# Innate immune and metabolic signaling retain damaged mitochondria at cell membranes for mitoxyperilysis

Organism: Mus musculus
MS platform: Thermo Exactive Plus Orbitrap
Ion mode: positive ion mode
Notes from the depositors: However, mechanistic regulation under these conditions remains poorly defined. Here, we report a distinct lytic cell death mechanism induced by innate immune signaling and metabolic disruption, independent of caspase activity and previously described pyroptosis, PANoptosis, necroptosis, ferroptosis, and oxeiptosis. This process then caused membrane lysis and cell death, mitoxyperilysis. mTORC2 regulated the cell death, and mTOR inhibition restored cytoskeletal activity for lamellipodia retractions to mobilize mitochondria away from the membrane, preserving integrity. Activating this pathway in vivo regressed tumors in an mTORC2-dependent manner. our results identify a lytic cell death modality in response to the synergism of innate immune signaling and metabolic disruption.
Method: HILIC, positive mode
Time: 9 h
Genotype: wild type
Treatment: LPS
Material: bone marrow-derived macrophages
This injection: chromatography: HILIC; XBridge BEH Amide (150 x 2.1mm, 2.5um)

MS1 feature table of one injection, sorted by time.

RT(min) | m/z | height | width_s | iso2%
5.22 | 205.170 | 9.4e5 | 20 | -
5.22 | 331.285 | 9.0e5 | 16 | -
5.22 | 179.154 | 8.3e5 | 29 | -
5.22 | 266.258 | 8.1e5 | 34 | -
5.22 | 186.149 | 8.0e5 | 269 | -
5.22 | 222.196 | 8.0e5 | 47 | -
5.22 | 223.191 | 7.7e5 | 25 | -
5.22 | 187.180 | 7.6e5 | 25 | -
5.22 | 176.143 | 7.3e5 | 38 | -
5.22 | 228.207 | 7.2e5 | 22 | -
5.22 | 288.243 | 7.2e5 | 36 | -
5.22 | 280.238 | 7.1e5 | 27 | -
5.22 | 199.217 | 7.0e5 | 13 | -
5.22 | 153.102 | 6.2e5 | 36 | -
5.22 | 172.657 | 6.1e5 | 16 | -
5.22 | 291.253 | 6.1e5 | 40 | -
5.22 | 180.162 | 6.0e5 | 9 | -
5.22 | 278.222 | 5.8e5 | 40 | -
5.22 | 263.211 | 5.6e5 | 38 | -
5.22 | 209.178 | 5.0e5 | 42 | -
5.22 | 210.160 | 4.8e5 | 27 | -
5.22 | 448.290 | 4.7e5 | 29 | -
5.22 | 134.096 | 4.3e5 | 103 | -
5.22 | 232.180 | 4.1e5 | 47 | -
5.26 | 133.086 | 2.4e6 | 9 | -
5.26 | 127.123 | 1.8e6 | 436 | -
5.26 | 209.151 | 1.7e6 | 9 | -
5.26 | 252.206 | 1.2e6 | 36 | -
5.26 | 782.566 | 1.1e6 | 9 | -
5.26 | 128.118 | 9.6e5 | 29 | -
5.26 | 130.086 | 8.8e5 | 34 | -
5.26 | 235.180 | 6.5e5 | 40 | -
5.26 | 266.222 | 6.2e5 | 27 | -
5.26 | 207.185 | 5.7e5 | 27 | -
5.26 | 104.107 | 5.6e5 | 27 | -
5.26 | 306.253 | 4.8e5 | 29 | -
5.26 | 250.191 | 4.7e5 | 45 | -
5.26 | 265.238 | 4.6e5 | 31 | -
5.26 | 196.144 | 4.3e5 | 42 | -
5.29 | 143.118 | 2.0e6 | 27 | -
5.29 | 730.536 | 1.9e6 | 11 | -
5.29 | 887.562 | 1.4e6 | 9 | -
5.29 | 629.550 | 1.3e6 | 11 | -
5.29 | 784.582 | 1.3e6 | 9 | -
5.29 | 129.102 | 9.8e5 | 25 | -
5.29 | 353.115 | 9.5e5 | 13 | -
5.29 | 718.572 | 8.9e5 | 11 | -
5.29 | 184.073 | 7.9e5 | 14 | -
5.29 | 184.144 | 7.2e5 | 27 | -
5.29 | 756.550 | 5.5e5 | 14 | -
5.29 | 836.539 | 3.7e5 | 16 | -
5.29 | 282.253 | 3.6e5 | 36 | -
5.29 | 94.065 | 3.4e5 | 116 | -
5.33 | 146.980 | 2.2e6 | 40 | -
5.33 | 180.159 | 2.0e6 | 29 | -
5.33 | 168.123 | 1.6e6 | 9 | -
5.33 | 885.544 | 1.3e6 | 16 | -
5.33 | 599.502 | 1.3e6 | 9 | -
5.33 | 746.568 | 1.1e6 | 11 | -
5.33 | 237.196 | 9.6e5 | 42 | -
5.33 | 601.518 | 7.7e5 | 14 | -
5.33 | 754.533 | 5.4e5 | 16 | -
5.33 | 464.372 | 3.4e5 | 22 | -
5.33 | 172.133 | 3.1e5 | 9 | -
5.37 | 734.569 | 3.1e6 | 14 | 15
5.37 | 603.534 | 3.0e6 | 14 | -
5.37 | 704.520 | 2.3e6 | 16 | -
5.37 | 718.536 | 7.7e5 | 18 | -
5.37 | 79.041 | 7.5e5 | 11 | -
5.37 | 575.502 | 7.4e5 | 14 | -
5.37 | 720.552 | 7.2e5 | 14 | -
5.37 | 744.552 | 7.0e5 | 18 | -
5.37 | 605.550 | 6.4e5 | 11 | -
5.37 | 168.149 | 6.3e5 | 49 | -
5.37 | 790.556 | 5.1e5 | 14 | -
5.37 | 863.561 | 5.0e5 | 14 | -
5.37 | 152.118 | 4.5e5 | 72 | -
5.37 | 692.520 | 4.0e5 | 13 | -
5.37 | 788.541 | 4.0e5 | 16 | -
5.41 | 124.052 | 3.2e6 | 14 | -
5.41 | 253.238 | 2.7e6 | 49 | -
5.41 | 174.998 | 1.6e6 | 25 | -
5.41 | 577.518 | 1.2e6 | 18 | -
5.41 | 678.504 | 1.1e6 | 13 | -
5.41 | 134.117 | 7.8e5 | 29 | -
5.41 | 80.049 | 7.8e5 | 11 | -
5.41 | 880.588 | 7.6e5 | 14 | -
5.41 | 859.528 | 5.0e5 | 14 | -
5.41 | 882.603 | 4.9e5 | 11 | -
5.41 | 762.525 | 4.5e5 | 9 | -
5.41 | 158.137 | 4.3e5 | 45 | -
5.41 | 837.544 | 3.8e5 | 14 | -
5.41 | 537.259 | 3.3e5 | 16 | -
5.41 | 728.518 | 3.3e5 | 20 | -
5.41 | 144.625 | 3.2e5 | 22 | -
5.41 | 195.149 | 2.8e5 | 29 | -
5.41 | 166.134 | 2.5e5 | 43 | -
5.41 | 189.138 | 2.3e5 | 20 | -
5.44 | 128.070 | 4.7e5 | 18 | -
5.44 | 145.097 | 3.3e5 | 18 | -
5.48 | 121.966 | 5.7e5 | 42 | -
5.48 | 222.160 | 2.5e5 | 96 | -
5.48 | 169.141 | 2.3e5 | 281 | -
5.52 | 138.091 | 1.2e6 | 20 | -
5.52 | 103.955 | 8.9e5 | 40 | -
5.52 | 136.062 | 6.8e5 | 31 | -
5.52 | 145.142 | 4.3e5 | 202 | -
5.52 | 74.103 | 2.7e5 | 16 | -
5.52 | 172.152 | 2.7e5 | 27 | -
5.56 | 212.183 | 2.9e5 | 29 | -
5.56 | 240.206 | 2.6e5 | 36 | -
5.59 | 74.079 | 6.6e5 | 18 | -
5.59 | 178.134 | 4.9e5 | 49 | -
5.63 | 82.065 | 3.0e5 | 139 | -
5.63 | 267.242 | 2.6e5 | 56 | -
5.67 | 99.092 | 8.8e5 | 22 | -
5.67 | 156.189 | 4.3e5 | 18 | -
5.67 | 183.162 | 4.1e5 | 27 | -
5.67 | 126.111 | 2.9e5 | 45 | -
5.67 | 140.120 | 2.6e5 | 85 | -
5.71 | 156.087 | 5.7e5 | 16 | -
5.71 | 88.112 | 5.6e5 | 60 | -
5.71 | 86.084 | 5.6e5 | 20 | -
5.71 | 103.086 | 4.5e5 | 38 | -
5.71 | 200.201 | 3.3e5 | 196 | -
5.71 | 74.103 | 2.6e5 | 83 | -
5.74 | 83.049 | 1.0e6 | 16 | -
5.74 | 74.113 | 5.8e5 | 22 | -
5.74 | 139.112 | 4.9e5 | 13 | -
5.78 | 157.135 | 1.2e6 | 16 | -
5.78 | 158.173 | 2.8e5 | 216 | -
5.82 | 404.235 | 2.4e5 | 27 | -
5.85 | 74.080 | 6.3e5 | 34 | -
5.93 | 329.158 | 2.4e5 | 168 | -
5.93 | 160.074 | 2.4e5 | 22 | -
5.97 | 385.272 | 5.5e5 | 27 | -
5.97 | 256.850 | 2.8e5 | 22 | -
5.97 | 114.066 | 2.3e5 | 137 | -
6.00 | 158.154 | 2.6e5 | 60 | -
6.00 | 111.079 | 2.3e5 | 27 | -
6.04 | 176.105 | 3.2e6 | 9 | -
6.04 | 107.060 | 2.9e6 | 11 | 4
6.04 | 135.079 | 2.4e6 | 16 | -
6.04 | 94.052 | 1.2e6 | 11 | -
6.04 | 83.050 | 6.0e5 | 18 | -
6.04 | 79.029 | 5.9e5 | 16 | -
6.04 | 100.039 | 5.7e5 | 16 | -
6.04 | 83.024 | 5.0e5 | 20 | -
6.04 | 154.097 | 4.9e5 | 141 | -
6.04 | 66.034 | 3.8e5 | 47 | -
6.04 | 101.060 | 2.9e5 | 25 | -
6.04 | 152.045 | 2.9e5 | 94 | -
6.04 | 243.135 | 2.5e5 | 25 | -
6.04 | 61.048 | 2.4e5 | 20 | -
6.08 | 384.771 | 1.1e6 | 27 | -
6.08 | 342.263 | 2.8e5 | 16 | -
6.15 | 74.079 | 6.5e5 | 20 | -
6.23 | 610.182 | 1.3e6 | 18 | 35
6.23 | 155.162 | 5.1e5 | 260 | -
6.26 | 201.159 | 9.4e5 | 25 | -
6.26 | 526.360 | 2.9e5 | 22 | -
6.26 | 74.090 | 2.6e5 | 33 | -
6.34 | 102.055 | 2.3e6 | 20 | -
6.38 | 84.044 | 3.7e5 | 25 | -
6.38 | 100.050 | 2.5e5 | 150 | -
6.41 | 215.175 | 3.3e5 | 27 | -
6.45 | 74.080 | 4.7e5 | 29 | -
6.45 | 74.103 | 2.8e5 | 65 | -
6.49 | 176.105 | 3.2e6 | 31 | -
6.49 | 135.079 | 2.4e6 | 31 | -
6.49 | 125.082 | 2.1e6 | 9 | -
6.49 | 269.247 | 1.3e6 | 101 | -
6.49 | 120.056 | 1.1e6 | 61 | -
6.49 | 124.051 | 9.8e5 | 16 | -
6.49 | 213.159 | 7.3e5 | 22 | -
6.49 | 99.079 | 6.9e5 | 40 | -
6.49 | 99.075 | 4.5e5 | 40 | -
6.49 | 165.113 | 3.6e5 | 123 | -
6.49 | 109.101 | 3.3e5 | 63 | -
6.49 | 125.095 | 2.7e5 | 58 | -
6.49 | 82.033 | 2.5e5 | 36 | -
6.49 | 97.040 | 2.3e5 | 67 | -
6.52 | 420.318 | 2.4e5 | 162 | -
6.56 | 101.071 | 3.4e6 | 162 | -
6.56 | 97.076 | 1.9e6 | 56 | -
6.56 | 76.039 | 9.6e5 | 56 | -
6.56 | 110.071 | 9.0e5 | 139 | -
6.56 | 126.102 | 8.6e5 | 150 | -
6.56 | 119.081 | 6.9e5 | 52 | -
6.56 | 188.141 | 5.7e5 | 18 | -
6.56 | 112.087 | 4.7e5 | 13 | -
6.56 | 109.076 | 4.0e5 | 144 | -
6.56 | 183.185 | 4.0e5 | 205 | -
6.56 | 151.098 | 3.9e5 | 38 | -
6.56 | 140.118 | 3.3e5 | 87 | -
6.56 | 128.082 | 2.3e5 | 150 | -
6.60 | 136.087 | 1.8e6 | 141 | -
6.60 | 298.281 | 1.2e6 | 88 | -
6.60 | 121.063 | 8.5e5 | 58 | -
6.60 | 137.082 | 7.4e5 | 58 | -
6.60 | 238.154 | 5.9e5 | 141 | -
6.60 | 312.289 | 3.3e5 | 27 | -
6.60 | 123.117 | 2.6e5 | 25 | -
6.60 | 111.055 | 2.4e5 | 99 | -
6.67 | 185.201 | 3.2e5 | 198 | -
6.71 | 143.126 | 2.7e5 | 193 | -
6.75 | 161.082 | 2.3e6 | 61 | -
6.75 | 190.108 | 4.2e5 | 34 | -
6.75 | 134.071 | 3.6e5 | 40 | -
6.79 | 101.034 | 2.7e6 | 72 | -
6.79 | 112.063 | 7.9e5 | 40 | -
6.79 | 149.095 | 7.5e5 | 70 | -
6.79 | 181.108 | 4.6e5 | 56 | -
6.79 | 124.123 | 3.6e5 | 50 | -
6.79 | 257.189 | 3.5e5 | 45 | -
6.79 | 142.097 | 3.3e5 | 42 | -
6.79 | 111.079 | 2.6e5 | 38 | -
6.82 | 94.052 | 1.5e6 | 40 | -
6.82 | 113.071 | 8.7e5 | 40 | -
6.82 | 111.117 | 2.7e5 | 83 | -
6.86 | 107.060 | 2.7e6 | 40 | -
6.86 | 112.050 | 2.5e6 | 40 | -
6.86 | 98.047 | 2.5e6 | 18 | -
6.86 | 68.050 | 1.9e6 | 38 | -
6.86 | 122.071 | 1.6e6 | 146 | -
6.86 | 165.077 | 1.3e6 | 72 | -
6.86 | 156.077 | 1.0e6 | 43 | -
6.86 | 138.066 | 9.7e5 | 72 | -
6.86 | 243.170 | 9.1e5 | 92 | -
6.86 | 145.122 | 8.6e5 | 76 | -
6.86 | 126.066 | 8.2e5 | 18 | -
6.86 | 95.060 | 8.1e5 | 47 | -
6.86 | 115.050 | 6.4e5 | 43 | -
6.86 | 79.029 | 6.0e5 | 14 | -
6.86 | 96.056 | 5.8e5 | 40 | -
6.86 | 95.024 | 5.6e5 | 54 | -
6.86 | 72.044 | 5.5e5 | 38 | -
6.86 | 69.045 | 4.9e5 | 40 | -
6.86 | 96.068 | 4.9e5 | 14 | -
6.86 | 125.071 | 4.5e5 | 65 | -
6.86 | 108.068 | 4.1e5 | 38 | -
6.86 | 111.066 | 3.7e5 | 40 | -
6.86 | 87.055 | 3.5e5 | 29 | -
6.86 | 95.085 | 3.4e5 | 18 | -
6.86 | 115.075 | 2.7e5 | 16 | -
6.86 | 93.045 | 2.7e5 | 31 | -
6.86 | 169.084 | 2.5e5 | 63 | -
6.86 | 229.158 | 2.3e5 | 144 | -
6.86 | 75.055 | 2.3e5 | 139 | -
6.90 | 137.095 | 2.2e6 | 67 | -
6.90 | 299.293 | 4.7e5 | 63 | -
6.90 | 97.065 | 2.7e5 | 153 | -
6.90 | 270.250 | 2.6e5 | 114 | -
6.90 | 116.071 | 2.5e5 | 86 | -
6.94 | 164.101 | 6.8e5 | 110 | -
6.97 | 346.221 | 1.0e6 | 23 | -
6.97 | 138.102 | 6.5e5 | 110 | -
6.97 | 134.081 | 4.0e5 | 34 | -
6.97 | 162.090 | 4.0e5 | 72 | -
7.01 | 125.082 | 2.2e6 | 23 | -
7.01 | 237.221 | 2.7e5 | 135 | -
7.05 | 295.262 | 4.7e5 | 103 | -
7.09 | 142.061 | 2.8e5 | 135 | -
7.12 | 176.105 | 3.4e6 | 14 | -
7.12 | 135.079 | 2.9e6 | 14 | -
7.12 | 94.052 | 2.4e6 | 9 | -
7.12 | 202.108 | 1.6e6 | 103 | -
7.12 | 112.063 | 1.3e6 | 9 | -
7.12 | 100.039 | 9.5e5 | 11 | -
7.12 | 140.058 | 5.5e5 | 36 | -
7.12 | 111.080 | 3.9e5 | 41 | -
7.20 | 104.070 | 3.5e6 | 16 | -
7.20 | 74.080 | 6.4e5 | 36 | -
7.20 | 227.111 | 2.5e5 | 47 | -
7.24 | 415.210 | 1.5e6 | 16 | -
7.24 | 460.268 | 1.0e6 | 18 | -
7.24 | 488.300 | 5.9e5 | 20 | -
7.24 | 229.109 | 2.5e5 | 47 | -
7.28 | 432.237 | 6.2e5 | 16 | -
7.28 | 140.077 | 2.8e5 | 65 | -
7.28 | 537.259 | 2.7e5 | 11 | -
7.28 | 82.033 | 2.4e5 | 54 | -
7.31 | 74.103 | 2.7e5 | 45 | -
7.31 | 197.184 | 2.3e5 | 192 | -
7.35 | 125.082 | 2.3e6 | 7 | -
7.35 | 150.102 | 1.2e6 | 130 | -
7.35 | 166.109 | 4.6e5 | 52 | -
7.39 | 74.089 | 3.3e5 | 32 | -
7.39 | 119.126 | 2.7e5 | 109 | -
7.46 | 243.182 | 1.1e6 | 23 | -
7.46 | 74.113 | 6.9e5 | 52 | -
7.46 | 485.358 | 5.9e5 | 20 | -
7.46 | 108.081 | 2.6e5 | 111 | -
7.50 | 74.079 | 6.0e5 | 9 | -
7.58 | 188.147 | 2.2e6 | 40 | -
7.61 | 384.771 | 3.5e5 | 29 | -
7.61 | 124.123 | 3.3e5 | 61 | -
7.73 | 94.052 | 1.3e6 | 11 | -
7.76 | 74.079 | 6.2e5 | 14 | -
7.76 | 74.090 | 2.6e5 | 38 | -
7.80 | 74.103 | 2.7e5 | 68 | -
7.88 | 217.104 | 8.7e5 | 36 | -
7.91 | 195.123 | 2.2e6 | 43 | -
7.91 | 240.180 | 7.8e5 | 43 | -
7.91 | 134.096 | 3.8e5 | 148 | -
7.91 | 123.100 | 2.8e5 | 246 | -
7.99 | 125.082 | 2.9e6 | 9 | -
7.99 | 339.288 | 1.7e6 | 13 | -
7.99 | 166.109 | 6.4e5 | 16 | -
7.99 | 265.252 | 5.3e5 | 16 | -
7.99 | 820.603 | 4.3e5 | 20 | -
7.99 | 108.068 | 3.2e5 | 29 | -
7.99 | 97.040 | 2.5e5 | 20 | -
8.02 | 257.185 | 9.3e5 | 41 | -
8.02 | 74.080 | 6.4e5 | 13 | -
8.02 | 313.273 | 2.9e5 | 11 | -
8.02 | 311.257 | 2.7e5 | 9 | -
8.06 | 204.149 | 1.8e6 | 175 | -
8.06 | 90.055 | 1.3e6 | 18 | -
8.06 | 166.097 | 1.2e6 | 13 | -
8.06 | 112.095 | 2.9e5 | 155 | -
8.06 | 166.134 | 2.5e5 | 97 | -
8.10 | 125.115 | 9.9e5 | 439 | -
8.10 | 74.113 | 6.7e5 | 50 | -
8.10 | 118.065 | 2.5e5 | 141 | -
8.14 | 178.159 | 1.5e6 | 450 | -
8.14 | 377.044 | 8.2e5 | 9 | -
8.17 | 151.096 | 1.6e6 | 38 | -
8.17 | 173.078 | 1.2e6 | 18 | -
8.17 | 226.143 | 1.1e6 | 9 | -
8.17 | 201.160 | 1.0e6 | 13 | -
8.17 | 184.133 | 4.3e5 | 18 | -
8.17 | 207.168 | 3.3e5 | 122 | -
8.17 | 74.090 | 3.2e5 | 34 | -
8.17 | 117.103 | 3.1e5 | 27 | -
8.17 | 76.103 | 2.8e5 | 139 | -
8.17 | 126.091 | 2.5e5 | 129 | -
8.21 | 180.149 | 3.1e6 | 121 | -
8.21 | 168.138 | 2.3e6 | 296 | -
8.21 | 219.185 | 1.6e6 | 45 | -
8.21 | 794.587 | 1.4e6 | 9 | -
8.21 | 577.518 | 1.3e6 | 9 | -
8.21 | 181.133 | 1.1e6 | 240 | -
8.21 | 140.131 | 9.4e5 | 20 | -
8.21 | 74.080 | 8.3e5 | 14 | -
8.21 | 128.118 | 7.0e5 | 81 | -
8.21 | 183.168 | 7.0e5 | 50 | -
8.21 | 288.243 | 5.8e5 | 36 | -
8.21 | 177.138 | 5.7e5 | 20 | -
8.21 | 266.258 | 5.6e5 | 78 | -
8.21 | 120.081 | 5.2e5 | 162 | -
8.21 | 104.107 | 5.1e5 | 34 | -
8.21 | 250.191 | 4.4e5 | 80 | -
8.21 | 199.217 | 3.8e5 | 36 | -
8.21 | 194.178 | 3.7e5 | 20 | -
8.21 | 282.253 | 3.7e5 | 78 | -
8.21 | 278.222 | 3.6e5 | 96 | -
8.21 | 263.222 | 3.6e5 | 57 | -
8.21 | 388.268 | 3.3e5 | 23 | -
8.21 | 157.633 | 3.2e5 | 16 | -
8.21 | 207.149 | 3.1e5 | 111 | -
8.21 | 308.269 | 2.9e5 | 75 | -
8.21 | 198.196 | 2.9e5 | 82 | -
8.21 | 144.625 | 2.8e5 | 31 | -
8.21 | 275.247 | 2.8e5 | 47 | -
8.21 | 101.107 | 2.8e5 | 50 | -
8.21 | 320.305 | 2.8e5 | 86 | -
8.21 | 158.641 | 2.7e5 | 22 | -
8.21 | 189.138 | 2.6e5 | 79 | -
8.21 | 164.107 | 2.5e5 | 197 | -
8.21 | 188.675 | 2.5e5 | 13 | -
8.21 | 192.149 | 2.4e5 | 47 | -
8.21 | 172.189 | 2.4e5 | 81 | -
8.21 | 224.220 | 2.3e5 | 107 | -
8.25 | 143.154 | 3.3e6 | 82 | -
8.25 | 212.212 | 2.9e6 | 43 | -
8.25 | 87.092 | 1.7e6 | 32 | -
8.25 | 184.181 | 1.7e6 | 48 | -
8.25 | 239.148 | 1.6e6 | 14 | -
8.25 | 281.269 | 1.5e6 | 100 | -
8.25 | 254.222 | 1.4e6 | 141 | -
8.25 | 247.216 | 1.4e6 | 85 | -
8.25 | 284.206 | 1.4e6 | 9 | -
8.25 | 115.123 | 1.3e6 | 134 | -
8.25 | 262.227 | 1.2e6 | 80 | -
8.25 | 234.196 | 1.2e6 | 46 | -
8.25 | 89.107 | 1.0e6 | 122 | -
8.25 | 372.292 | 9.7e5 | 7 | -
8.25 | 252.206 | 9.2e5 | 98 | -
8.25 | 154.134 | 8.5e5 | 30 | -
8.25 | 179.154 | 7.0e5 | 38 | -
8.25 | 145.633 | 6.8e5 | 11 | -
8.25 | 261.130 | 5.9e5 | 7 | -
8.25 | 280.238 | 5.7e5 | 82 | -
8.25 | 307.285 | 5.5e5 | 78 | -
8.25 | 428.355 | 5.5e5 | 7 | -
8.25 | 333.300 | 5.0e5 | 64 | -
8.25 | 260.212 | 4.9e5 | 27 | -
8.25 | 223.191 | 4.7e5 | 82 | -
8.25 | 235.180 | 4.7e5 | 91 | -
